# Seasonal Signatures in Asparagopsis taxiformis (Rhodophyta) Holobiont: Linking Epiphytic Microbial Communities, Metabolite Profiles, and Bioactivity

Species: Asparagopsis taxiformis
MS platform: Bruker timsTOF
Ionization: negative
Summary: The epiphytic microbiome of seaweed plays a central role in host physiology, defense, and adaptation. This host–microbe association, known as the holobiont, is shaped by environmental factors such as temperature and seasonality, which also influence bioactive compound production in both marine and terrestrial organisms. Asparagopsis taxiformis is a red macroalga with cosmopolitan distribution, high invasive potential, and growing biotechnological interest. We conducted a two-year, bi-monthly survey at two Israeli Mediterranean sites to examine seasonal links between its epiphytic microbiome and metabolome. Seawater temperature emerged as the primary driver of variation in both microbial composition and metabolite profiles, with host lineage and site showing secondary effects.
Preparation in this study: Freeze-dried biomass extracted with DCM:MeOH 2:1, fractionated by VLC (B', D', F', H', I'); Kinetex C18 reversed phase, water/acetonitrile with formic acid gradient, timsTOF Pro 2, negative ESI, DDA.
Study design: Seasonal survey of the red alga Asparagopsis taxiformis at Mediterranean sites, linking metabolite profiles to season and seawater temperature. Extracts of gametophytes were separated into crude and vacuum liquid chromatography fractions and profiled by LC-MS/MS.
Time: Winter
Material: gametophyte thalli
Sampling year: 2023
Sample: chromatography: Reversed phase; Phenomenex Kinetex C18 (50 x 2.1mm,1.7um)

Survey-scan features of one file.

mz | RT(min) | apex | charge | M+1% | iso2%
446.810 | 6.84 | 6.5e3 | - | - | -
566.709 | 6.84 | 4.7e3 | - | - | -
602.666 | 6.84 | 4.5e3 | - | - | -
570.745 | 6.84 | 4.4e3 | - | - | -
462.822 | 6.84 | 4.4e3 | - | - | -
122.968 | 6.84 | 4.3e3 | - | - | -
572.742 | 6.84 | 4.2e3 | - | - | -
286.975 | 6.84 | 4.1e3 | - | - | -
568.747 | 6.84 | 3.4e3 | - | - | -
574.739 | 6.84 | 3.2e3 | - | - | -
650.653 | 6.84 | 3.1e3 | - | - | -
442.813 | 6.84 | 2.9e3 | - | - | -
448.809 | 6.84 | 2.8e3 | - | - | -
566.749 | 6.84 | 2.6e3 | - | - | -
382.760 | 6.84 | 2.2e3 | - | - | -
558.717 | 6.84 | 1.9e3 | - | - | -
162.920 | 6.84 | 1.3e3 | - | - | -
374.909 | 6.84 | 1.3e3 | - | - | -
644.570 | 6.87 | 7.0e3 | - | - | -
638.577 | 6.87 | 6.1e3 | - | - | -
454.855 | 6.87 | 5.6e3 | - | - | -
450.860 | 6.87 | 3.6e3 | - | - | -
688.500 | 6.87 | 3.6e3 | - | - | -
690.496 | 6.87 | 3.4e3 | - | - | -
410.829 | 6.87 | 3.1e3 | - | - | -
482.673 | 6.87 | 2.9e3 | - | - | -
317.215 | 6.87 | 2.5e3 | - | - | -
514.817 | 6.87 | 2.2e3 | - | - | -
596.740 | 6.87 | 1.9e3 | - | - | -
680.663 | 6.87 | 1.6e3 | - | - | -
260.842 | 6.89 | 6.9e3 | - | - | -
660.656 | 6.89 | 6.7e3 | - | - | -
658.655 | 6.89 | 6.5e3 | - | - | -
596.652 | 6.89 | 4.7e3 | - | - | -
359.187 | 6.89 | 4.2e3 | - | - | -
594.965 | 6.89 | 4.1e3 | - | - | -
248.923 | 6.89 | 3.1e3 | - | - | -
662.653 | 6.89 | 3.0e3 | - | - | -
404.834 | 6.89 | 3.0e3 | - | - | -
594.655 | 6.89 | 2.6e3 | - | - | -
578.732 | 6.89 | 2.6e3 | - | - | -
516.815 | 6.89 | 2.4e3 | - | - | -
614.709 | 6.89 | 2.1e3 | - | - | -
204.914 | 6.89 | 2.1e3 | - | - | -
616.706 | 6.89 | 1.9e3 | - | - | -
612.711 | 6.89 | 1.8e3 | - | - | -
580.730 | 6.89 | 1.8e3 | - | - | -
484.671 | 6.89 | 1.6e3 | - | - | -
256.846 | 6.91 | 7.0e3 | - | - | -
726.448 | 6.91 | 5.0e3 | - | - | -
562.600 | 6.91 | 4.9e3 | - | - | -
564.597 | 6.91 | 4.9e3 | - | - | -
724.449 | 6.91 | 4.9e3 | - | - | -
400.749 | 6.91 | 4.9e3 | - | - | -
372.754 | 6.91 | 4.8e3 | - | - | -
402.747 | 6.91 | 4.6e3 | - | - | -
374.752 | 6.91 | 4.1e3 | - | - | -
246.926 | 6.91 | 3.9e3 | - | - | -
636.618 | 6.91 | 3.9e3 | - | - | -
433.260 | 6.91 | 3.8e3 | - | - | -
722.452 | 6.91 | 3.7e3 | - | - | -
728.445 | 6.91 | 3.3e3 | - | - | -
560.601 | 6.91 | 3.2e3 | - | - | -
270.844 | 6.91 | 2.8e3 | - | - | -
566.596 | 6.91 | 2.7e3 | - | - | -
320.823 | 6.91 | 2.6e3 | - | - | -
480.676 | 6.91 | 2.3e3 | - | - | -
632.620 | 6.91 | 2.1e3 | - | - | -
318.826 | 6.91 | 2.1e3 | - | - | -
594.726 | 6.91 | 2.0e3 | - | - | -
404.745 | 6.91 | 1.8e3 | - | - | -
598.651 | 6.91 | 1.8e3 | - | - | -
678.506 | 6.91 | 1.7e3 | - | - | -
309.205 | 6.91 | 1.6e3 | - | - | -
674.665 | 6.91 | 1.4e3 | - | - | -
311.169 | 6.94 | 6.7e3 | 1 | 21 | -
494.632 | 6.94 | 5.5e3 | - | - | -
492.635 | 6.94 | 3.6e3 | - | - | -
430.760 | 6.94 | 2.4e3 | - | - | -
418.896 | 6.94 | 1.3e3 | - | - | -
592.728 | 6.94 | 1.2e3 | - | - | -
603.785 | 6.96 | 6.7e3 | - | - | -
496.630 | 6.96 | 4.2e3 | - | - | -
428.763 | 6.96 | 4.1e3 | - | - | -
426.765 | 6.96 | 3.7e3 | - | - | -
298.822 | 6.96 | 3.2e3 | - | - | -
808.416 | 6.96 | 2.6e3 | - | - | -
810.414 | 6.96 | 2.5e3 | - | - | -
474.805 | 6.96 | 1.4e3 | - | - | -
242.750 | 6.96 | 1.3e3 | - | - | -
600.601 | 6.99 | 7.4e3 | - | - | -
318.847 | 6.99 | 6.9e3 | - | - | -
622.657 | 6.99 | 6.1e3 | - | - | -
624.655 | 6.99 | 6.1e3 | - | - | -
304.832 | 6.99 | 5.2e3 | - | - | -
306.830 | 6.99 | 4.5e3 | - | - | -
602.598 | 6.99 | 4.4e3 | - | - | -
416.920 | 6.99 | 3.9e3 | - | - | -
320.845 | 6.99 | 3.8e3 | - | - | -
620.659 | 6.99 | 3.7e3 | - | - | -
